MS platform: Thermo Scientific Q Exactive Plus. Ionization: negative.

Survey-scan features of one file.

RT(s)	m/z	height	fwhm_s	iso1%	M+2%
58	353.011	2.6e5	9	-	-
58	352.992	9.5e4	6	-	-
59	178.881	3.8e5	24	-	-
59	200.881	1.8e5	21	-	-
59	277.087	1.1e5	5	-	-
60	369.006	2.4e5	22	-	-
60	557.108	2.1e5	15	-	-
60	103.040	1.0e5	9	-	-
61	215.140	3.3e5	8	-	-
61	157.901	2.9e5	27	-	-
61	98.964	2.5e5	19	-	-
61	277.119	2.0e5	8	-	-
61	96.957	1.7e5	11	-	-
61	225.988	1.4e5	10	-	-
61	316.152	9.3e4	7	-	-
61	342.001	9.1e4	12	-	-
62	161.987	5.2e5	7	-	-
62	87.009	1.1e5	4	-	-
62	201.877	1.1e5	17	-	-
62	319.017	1.0e5	13	-	-
62	237.869	8.9e4	8	-	-
63	118.954	8.9e5	5	-	-
63	258.883	2.1e5	10	-	-
64	107.956	5.9e5	15	-	-
64	343.021	1.9e5	11	-	-
64	164.944	6.6e5	11	-	-
64	97.960	2.4e5	18	-	-
64	348.894	1.7e5	12	-	-
64	230.865	1.5e5	14	-	-
64	87.009	9.8e4	2	-	-
65	349.888	4.2e5	14	10	-
65	216.884	1.7e5	17	-	-
65	372.008	4.0e5	15	7	-
65	266.827	3.5e5	17	-	-
65	216.910	2.3e5	15	-	-
65	206.855	1.7e5	19	-	-
65	345.897	1.5e5	14	-	-
65	197.888	1.4e5	13	-	-
65	390.008	9.7e5	9	-	-
65	227.866	4.5e5	14	-	-
65	95.952	3.6e5	11	-	-
65	290.835	2.1e5	15	-	-
65	106.964	1.4e5	16	-	-
65	392.004	1.3e5	9	-	-
65	176.917	1.1e5	12	-	-
66	194.928	6.4e5	11	-	-
66	112.955	2.6e5	15	-	-
67	291.828	4.4e5	16	-	-
67	232.884	1.6e5	14	-	-
67	101.024	1.5e5	7	-	-
67	437.993	1.4e5	4	-	-
67	233.886	1.4e5	11	-	-
67	211.914	9.0e4	11	-	-
67	231.857	9.4e5	16	-	-
67	264.830	7.1e5	18	-	-
67	230.860	1.9e5	14	-	-
67	192.912	1.2e5	11	-	-
67	273.973	1.0e5	10	-	-
68	410.992	1.2e5	7	-	-
68	203.906	1.4e5	13	-	-
68	196.885	8.8e4	12	-	-
69	220.909	1.8e5	11	-	-
69	105.019	1.1e5	8	-	-
70	116.929	6.6e5	16	-	-
70	248.904	8.8e4	10	-	-
72	275.089	3.2e5	5	10	-
72	146.939	8.9e4	20	-	-
73	207.932	3.7e5	9	-	-
73	198.937	2.4e5	20	-	-
74	235.927	3.9e5	9	-	-
74	190.929	1.5e5	13	-	-
75	321.083	5.0e5	4	-	-
75	246.864	2.2e5	18	-	-
75	253.131	1.5e5	4	-	-
75	253.093	1.3e5	7	-	-
75	483.136	2.6e5	3	-	-
75	274.859	1.4e5	15	-	-
76	111.009	9.7e5	2	-	-
76	332.111	9.4e5	3	-	-
76	244.131	9.1e5	2	-	-
76	333.095	9.1e5	2	-	-
76	187.109	9.1e5	2	-	-
76	160.062	9.0e5	3	-	-
76	177.041	8.9e5	2	-	-
76	155.046	8.7e5	2	-	-
76	173.093	8.4e5	2	-	-
76	114.056	8.1e5	2	-	-
76	280.050	8.0e5	2	-	-
76	133.014	7.7e5	6	-	-
76	161.046	7.6e5	4	-	-
76	171.078	7.4e5	3	-	-
76	242.079	7.4e5	3	-	-
76	149.047	7.1e5	2	-	-
76	264.989	7.0e5	2	-	-
76	137.036	6.9e5	3	-	-
76	376.137	6.9e5	2	-	-
76	304.116	6.8e5	3	-	-
76	320.066	6.2e5	2	-	-
76	346.126	6.0e5	2	-	-
76	299.099	6.0e5	3	13	-
